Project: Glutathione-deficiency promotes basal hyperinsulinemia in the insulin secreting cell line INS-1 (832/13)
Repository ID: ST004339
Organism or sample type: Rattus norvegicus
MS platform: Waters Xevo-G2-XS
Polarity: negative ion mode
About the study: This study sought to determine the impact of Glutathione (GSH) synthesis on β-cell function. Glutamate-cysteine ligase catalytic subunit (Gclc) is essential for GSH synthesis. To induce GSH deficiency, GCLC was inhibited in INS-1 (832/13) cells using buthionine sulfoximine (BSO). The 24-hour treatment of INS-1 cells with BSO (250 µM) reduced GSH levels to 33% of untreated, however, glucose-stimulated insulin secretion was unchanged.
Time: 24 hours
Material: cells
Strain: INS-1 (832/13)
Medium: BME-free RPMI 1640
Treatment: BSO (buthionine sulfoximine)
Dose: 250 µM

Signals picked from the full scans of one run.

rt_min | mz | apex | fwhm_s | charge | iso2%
5.97 | 101.023 | 2.1e4 | 3 | 1 | -
5.97 | 449.157 | 8.6e3 | 4 | - | -
5.98 | 308.097 | 5.5e4 | 3 | 1 | 3
5.98 | 118.049 | 3.3e4 | 5 | - | -
5.98 | 379.124 | 1.2e4 | 3 | 1 | -
5.98 | 251.039 | 1.2e4 | 2 | - | -
5.98 | 469.154 | 1.1e4 | 2 | 1 | -
5.98 | 228.063 | 1.1e4 | 3 | 1 | -
5.98 | 107.046 | 1.0e4 | 3 | - | -
5.98 | 275.049 | 8.1e3 | 3 | - | -
5.98 | 365.080 | 7.5e3 | 3 | - | -
5.98 | 232.082 | 6.3e3 | 5 | 1 | -
5.99 | 190.071 | 5.0e4 | 5 | 1 | 2
5.99 | 166.061 | 1.6e4 | 3 | - | -
5.99 | 355.113 | 1.2e4 | 2 | 1 | -
5.99 | 107.048 | 1.1e4 | 2 | 1 | -
5.99 | 403.133 | 8.3e3 | 3 | 1 | -
5.99 | 188.044 | 8.0e3 | 3 | - | -
5.99 | 334.113 | 4.3e4 | 3 | 1 | -
5.99 | 445.599 | 3.1e4 | 3 | 2 | -
5.99 | 214.071 | 1.5e4 | 55 | 1 | -
5.99 | 248.970 | 9.6e3 | 4 | - | -
5.99 | 282.065 | 8.7e3 | 3 | - | -
5.99 | 892.217 | 6.9e3 | 3 | 1 | 14
5.99 | 547.783 | 6.2e3 | 3 | 2 | -
6.00 | 331.113 | 7.1e3 | 5 | - | -
6.00 | 367.122 | 6.6e3 | 4 | 1 | -
6.00 | 322.112 | 5.3e4 | 2 | - | -
6.00 | 433.193 | 1.4e4 | 3 | - | -
6.01 | 305.098 | 1.2e4 | 13 | 1 | -
6.01 | 161.044 | 6.8e3 | 2 | - | -
6.01 | 167.065 | 5.7e3 | 2 | - | -
6.01 | 262.091 | 5.4e3 | 9 | - | -
6.01 | 251.094 | 5.1e3 | 7 | - | -
6.01 | 299.098 | 2.1e4 | 3 | 1 | -
6.01 | 286.103 | 1.3e4 | 3 | - | -
6.01 | 293.085 | 6.8e3 | 3 | - | -
6.02 | 402.162 | 7.5e4 | 2 | 1 | -
6.02 | 383.114 | 1.3e4 | 3 | - | -
6.02 | 245.076 | 1.1e4 | 2 | - | -
6.02 | 494.192 | 8.7e3 | 4 | - | -
6.02 | 258.069 | 7.4e3 | 1 | - | -
6.02 | 253.009 | 7.1e3 | 5 | - | -
6.02 | 937.373 | 6.4e3 | 3 | 1 | 15
6.02 | 361.137 | 7.9e4 | 2 | 1 | 3
6.02 | 78.958 | 5.6e4 | 3 | - | -
6.02 | 231.060 | 4.6e4 | 2 | - | -
6.02 | 152.994 | 3.7e4 | 3 | - | -
6.02 | 168.042 | 1.4e4 | 3 | - | -
6.02 | 253.012 | 6.7e3 | 3 | - | -
6.02 | 499.180 | 6.6e3 | 3 | 1 | -
6.02 | 411.164 | 6.1e3 | 3 | 1 | -
6.02 | 319.092 | 5.8e3 | 4 | - | -
6.02 | 249.103 | 5.5e3 | 3 | - | -
6.02 | 375.154 | 5.1e3 | 2 | 1 | -
6.03 | 197.021 | 5.7e4 | 3 | 1 | 2
6.03 | 226.048 | 3.6e4 | 3 | - | -
6.03 | 442.124 | 3.3e4 | 2 | 1 | 3
6.03 | 316.440 | 3.1e4 | 2 | - | -
6.03 | 707.192 | 1.2e4 | 3 | 1 | 8
6.03 | 398.119 | 1.1e4 | 3 | 1 | -
6.03 | 830.325 | 1.1e4 | 2 | 1 | -
6.03 | 185.021 | 9.9e3 | 3 | - | -
6.03 | 410.097 | 8.8e3 | 2 | - | -
6.03 | 956.334 | 7.9e3 | 2 | - | -
6.03 | 964.298 | 6.7e3 | 3 | 1 | 9
6.03 | 450.087 | 5.4e3 | 2 | - | -
6.04 | 287.087 | 1.7e4 | 4 | - | -
6.04 | 227.115 | 6.8e3 | 3 | - | -
6.04 | 417.164 | 6.3e3 | 3 | 1 | -
6.04 | 537.205 | 3.0e4 | 2 | 1 | -
6.05 | 236.076 | 5.4e4 | 4 | - | -
6.05 | 195.050 | 3.8e4 | 5 | 1 | -
6.05 | 407.125 | 3.8e4 | 4 | 1 | -
6.05 | 116.034 | 1.4e4 | 4 | - | -
6.05 | 218.067 | 1.2e4 | 4 | 1 | -
6.05 | 407.130 | 4.0e4 | 4 | 1 | 4
6.05 | 328.112 | 3.9e4 | 4 | 1 | 3
6.05 | 280.410 | 2.9e4 | 3 | - | -
6.06 | 448.153 | 6.0e4 | 4 | 1 | -
6.06 | 463.156 | 5.9e4 | 3 | 1 | 4
6.06 | 373.122 | 2.5e4 | 3 | - | -
6.06 | 362.106 | 1.7e4 | 4 | 1 | -
6.06 | 493.164 | 1.0e4 | 5 | - | -
6.06 | 337.113 | 9.9e3 | 5 | 1 | -
6.06 | 301.101 | 9.4e3 | 3 | - | -
6.06 | 421.143 | 5.5e3 | 4 | 1 | -
6.06 | 583.197 | 6.1e4 | 4 | 1 | 5
6.06 | 434.139 | 5.2e3 | 5 | - | -
6.08 | 457.154 | 1.4e4 | 5 | 1 | 6
6.09 | 399.143 | 1.8e4 | 3 | 1 | 10
6.09 | 245.038 | 8.3e3 | 6 | 1 | -
6.10 | 419.183 | 2.7e4 | 3 | 1 | -
6.10 | 396.116 | 2.2e4 | 2 | 1 | -
6.10 | 540.184 | 7.6e3 | 6 | 1 | 14
6.10 | 418.186 | 6.8e3 | 2 | - | -
6.10 | 365.081 | 2.2e4 | 5 | 1 | -
6.10 | 469.155 | 7.6e3 | 8 | - | -
6.10 | 255.232 | 6.5e3 | 9 | - | -
6.11 | 408.162 | 8.6e3 | 3 | 1 | -
6.12 | 608.789 | 6.8e3 | 3 | 2 | -
6.13 | 232.925 | 9.1e3 | 4 | - | -
6.14 | 270.066 | 2.8e4 | 3 | 1 | -
6.14 | 230.037 | 7.5e3 | 7 | - | -
6.14 | 182.022 | 2.2e4 | 5 | 1 | -
6.14 | 248.970 | 1.1e4 | 5 | - | -
6.14 | 374.084 | 7.5e3 | 7 | - | -
6.14 | 307.114 | 6.8e3 | 5 | - | -
6.14 | 322.069 | 5.5e3 | 3 | - | -
6.15 | 238.094 | 7.8e3 | 4 | - | -
6.15 | 221.013 | 7.4e3 | 2 | - | -
6.15 | 239.078 | 4.8e4 | 3 | 1 | -
6.15 | 161.045 | 1.8e4 | 3 | - | -
6.15 | 367.104 | 9.4e3 | 3 | - | -
6.15 | 506.135 | 7.1e3 | 2 | 1 | -
6.15 | 225.061 | 7.0e3 | 3 | - | -
6.15 | 479.117 | 4.8e3 | 3 | 1 | 37
6.17 | 378.151 | 7.6e4 | 2 | 1 | 3
6.17 | 658.198 | 3.1e4 | 2 | 1 | 6
6.17 | 391.098 | 1.0e4 | 2 | - | -
6.18 | 517.140 | 2.1e4 | 4 | 1 | -
6.18 | 382.098 | 1.5e4 | 2 | - | -
6.18 | 427.108 | 8.6e3 | 1 | 1 | -
6.18 | 597.192 | 6.5e3 | 3 | - | -
6.18 | 397.098 | 5.2e3 | 2 | - | -
6.18 | 615.187 | 5.9e3 | 2 | 1 | -
6.19 | 621.219 | 9.9e3 | 4 | 1 | -
6.19 | 556.166 | 6.8e3 | 4 | 1 | -
6.20 | 925.164 | 8.1e4 | 3 | 1 | 6
6.20 | 214.315 | 6.2e4 | 3 | - | -
6.20 | 78.957 | 3.5e4 | 3 | - | -
6.20 | 1162.204 | 2.9e4 | 2 | 1 | 10
6.20 | 418.101 | 2.1e4 | 3 | 1 | -
6.20 | 140.011 | 2.0e4 | 3 | - | -
6.20 | 296.051 | 1.9e4 | 3 | 1 | -
6.20 | 442.170 | 1.4e4 | 2 | 1 | -
6.20 | 719.257 | 8.0e3 | 4 | 1 | -
6.20 | 648.221 | 7.1e3 | 4 | 1 | -
6.20 | 903.169 | 6.8e3 | 1 | 1 | -
6.20 | 219.063 | 6.6e3 | 4 | - | -
6.20 | 688.124 | 7.5e4 | 3 | 1 | 4
6.20 | 152.994 | 2.4e4 | 3 | - | -
6.20 | 451.300 | 1.8e4 | 3 | - | -
6.20 | 467.059 | 5.7e3 | 3 | - | -
6.20 | 692.257 | 5.6e3 | 4 | 1 | -
6.21 | 227.115 | 8.6e3 | 3 | - | -
6.21 | 299.025 | 4.1e4 | 5 | 1 | -
6.21 | 474.127 | 1.9e4 | 4 | 1 | 10
6.22 | 511.215 | 2.2e4 | 2 | 1 | -
6.22 | 382.098 | 1.1e4 | 3 | 1 | -
6.22 | 391.098 | 8.7e3 | 3 | - | -
6.22 | 427.108 | 7.3e3 | 2 | 1 | -
6.23 | 274.177 | 3.5e4 | 3 | 1 | -
6.23 | 507.101 | 1.7e4 | 3 | - | -
6.23 | 484.143 | 8.0e3 | 3 | - | -
6.23 | 431.584 | 6.7e3 | 3 | 2 | -
6.23 | 76.969 | 5.0e3 | 19 | - | -
6.23 | 270.066 | 2.4e4 | 4 | - | -
6.23 | 154.946 | 2.0e4 | 9 | - | -
6.23 | 454.184 | 1.1e4 | 3 | 2 | -
6.24 | 172.957 | 3.8e4 | 9 | - | -
6.24 | 909.382 | 1.6e4 | 3 | 1 | 16
6.24 | 196.994 | 1.4e4 | 9 | 1 | 9
6.24 | 232.925 | 1.1e4 | 4 | - | -
6.24 | 359.154 | 9.2e3 | 3 | - | -
6.24 | 931.360 | 5.4e3 | 3 | 1 | 24
6.24 | 270.063 | 2.8e4 | 3 | - | -
6.24 | 150.022 | 9.0e3 | 3 | 1 | -
6.24 | 255.232 | 7.1e3 | 15 | - | -
6.25 | 240.127 | 6.4e3 | 3 | - | -
6.25 | 256.057 | 7.6e3 | 3 | - | -
6.25 | 322.068 | 6.3e3 | 4 | 1 | -
6.25 | 436.229 | 6.0e3 | 3 | - | -
6.26 | 117.018 | 4.2e4 | 3 | - | -
6.26 | 376.101 | 3.4e4 | 3 | 1 | -
6.26 | 121.031 | 1.6e4 | 3 | - | -
6.26 | 473.118 | 9.6e3 | 2 | - | -
6.26 | 281.110 | 6.6e3 | 3 | - | -
6.26 | 425.124 | 5.8e3 | 5 | - | -
6.26 | 326.092 | 6.6e3 | 3 | - | -
6.27 | 495.144 | 3.0e4 | 2 | - | -
6.27 | 321.053 | 1.7e4 | 3 | - | -
6.27 | 318.080 | 1.1e4 | 3 | - | -
6.27 | 496.154 | 1.1e4 | 3 | - | -
6.27 | 192.086 | 8.2e3 | 3 | - | -
6.27 | 375.102 | 7.8e3 | 2 | - | -
6.27 | 404.126 | 5.8e3 | 3 | - | -
6.28 | 236.076 | 4.8e4 | 3 | - | -
6.28 | 116.034 | 3.7e4 | 3 | - | -
6.28 | 264.107 | 5.6e3 | 3 | - | -
6.29 | 469.187 | 9.1e3 | 3 | - | -
6.29 | 470.191 | 1.8e4 | 3 | - | -
6.29 | 468.179 | 5.1e3 | 3 | - | -
6.30 | 589.233 | 6.8e4 | 3 | - | -
6.30 | 567.200 | 5.0e4 | 3 | - | -
6.30 | 588.229 | 1.4e4 | 3 | - | -
6.30 | 566.195 | 1.3e4 | 3 | - | -
6.30 | 441.164 | 9.9e3 | 3 | - | -
6.30 | 388.121 | 7.9e4 | 3 | - | -
6.30 | 391.122 | 3.8e4 | 3 | - | -
